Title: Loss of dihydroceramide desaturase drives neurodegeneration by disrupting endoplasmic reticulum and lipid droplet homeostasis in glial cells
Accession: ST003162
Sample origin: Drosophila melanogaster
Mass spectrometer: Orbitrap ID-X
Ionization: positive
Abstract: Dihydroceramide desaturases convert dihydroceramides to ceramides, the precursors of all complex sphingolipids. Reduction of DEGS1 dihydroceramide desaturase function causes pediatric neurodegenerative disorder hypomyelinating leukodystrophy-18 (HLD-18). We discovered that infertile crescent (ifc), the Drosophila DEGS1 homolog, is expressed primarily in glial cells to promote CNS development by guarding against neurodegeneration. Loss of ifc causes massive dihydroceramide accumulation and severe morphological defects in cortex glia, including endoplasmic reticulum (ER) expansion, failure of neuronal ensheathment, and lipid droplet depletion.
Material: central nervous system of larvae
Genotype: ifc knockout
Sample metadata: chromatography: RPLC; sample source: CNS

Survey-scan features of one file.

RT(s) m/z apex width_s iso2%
888 980.515 6.9e4 4 -
888 1123.863 5.3e4 3 -
888 745.348 5.2e4 3 -
888 936.567 4.7e4 5 -
888 494.493 4.6e4 3 -
889 1254.837 1.3e5 5 -
889 606.476 9.8e4 4 -
889 767.330 6.9e4 4 -
889 905.512 5.6e4 4 -
889 417.330 4.5e4 6 -
890 606.459 6.7e4 5 -
890 681.494 6.4e4 6 -
890 848.515 4.4e4 34 -
890 460.269 1.2e5 9 -
890 640.587 4.0e4 9 -
891 766.534 6.1e4 8 -
891 592.490 5.7e4 2 -
891 531.432 5.1e4 2 -
891 748.512 4.5e4 7 -
891 573.488 2.3e5 5 -
891 605.456 2.1e5 6 -
891 1428.006 1.4e5 4 32
891 815.627 1.2e5 5 -
891 530.348 1.1e5 15 -
891 610.577 9.5e4 10 -
891 724.507 6.5e4 14 -
891 866.575 5.2e4 5 -
891 747.563 4.0e4 3 -
891 934.434 1.3e5 6 -
891 890.471 1.0e5 6 19
891 913.456 7.9e4 6 -
891 592.446 7.3e4 2 -
892 531.351 5.0e4 10 -
892 664.464 4.4e4 5 -
892 752.462 4.1e4 6 -
892 758.471 2.9e5 7 10
892 801.612 1.3e5 6 14
892 956.416 1.1e5 5 16
892 738.495 9.4e4 5 -
892 843.448 8.6e4 6 -
892 978.398 6.6e4 6 -
892 950.400 5.8e4 5 -
892 972.383 4.5e4 6 -
892 928.420 4.5e4 6 -
892 798.459 4.3e4 6 -
892 1110.398 4.3e4 5 -
892 826.458 4.2e4 5 -
892 820.441 4.2e4 6 -
892 821.466 4.1e4 5 -
892 1139.758 4.1e4 3 -
893 912.452 1.9e5 6 -
894 766.553 6.8e4 17 -
895 804.551 2.0e5 12 16
895 780.569 4.5e4 25 -
895 889.529 3.9e4 7 -
897 517.903 1.6e5 8 -
898 1034.797 1.5e5 7 20
898 790.559 9.2e4 6 -
898 462.845 7.5e4 13 -
898 282.906 4.1e4 24 -
898 572.863 4.9e4 24 -
900 470.420 6.9e4 22 -
900 434.846 6.3e4 14 -
900 830.492 4.1e4 7 -
900 724.572 2.6e5 6 13
900 752.603 6.8e4 6 18
900 766.523 4.8e4 6 -
900 396.899 1.4e5 32 -
900 808.510 9.0e4 7 19
900 836.594 4.2e4 36 -
901 242.917 1.9e5 31 -
901 616.827 3.9e4 12 -
901 676.491 2.7e5 7 9
902 220.935 2.5e5 31 -
902 418.881 1.5e5 29 -
902 440.863 1.2e5 15 -
902 327.895 7.4e4 14 -
902 264.899 6.3e4 23 -
902 456.828 4.5e4 10 -
902 304.888 4.0e4 30 -
903 422.399 1.8e5 7 7
903 374.917 6.2e4 27 -
903 775.531 5.8e4 7 -
903 664.491 6.8e4 6 -
903 592.494 4.2e4 5 -
904 774.528 1.2e5 7 -
906 934.434 1.5e5 7 -
906 890.471 1.2e5 6 -
906 843.448 9.1e4 8 -
906 950.400 6.1e4 6 14
906 912.452 2.1e5 6 14
906 728.520 1.5e5 8 -
906 801.612 1.3e5 6 -
906 956.416 1.3e5 6 -
906 1449.988 6.3e4 4 -
906 928.421 5.3e4 6 -
906 821.466 5.1e4 6 -
906 820.441 4.9e4 6 -
906 904.484 4.6e4 6 -
907 891.474 5.1e4 6 -
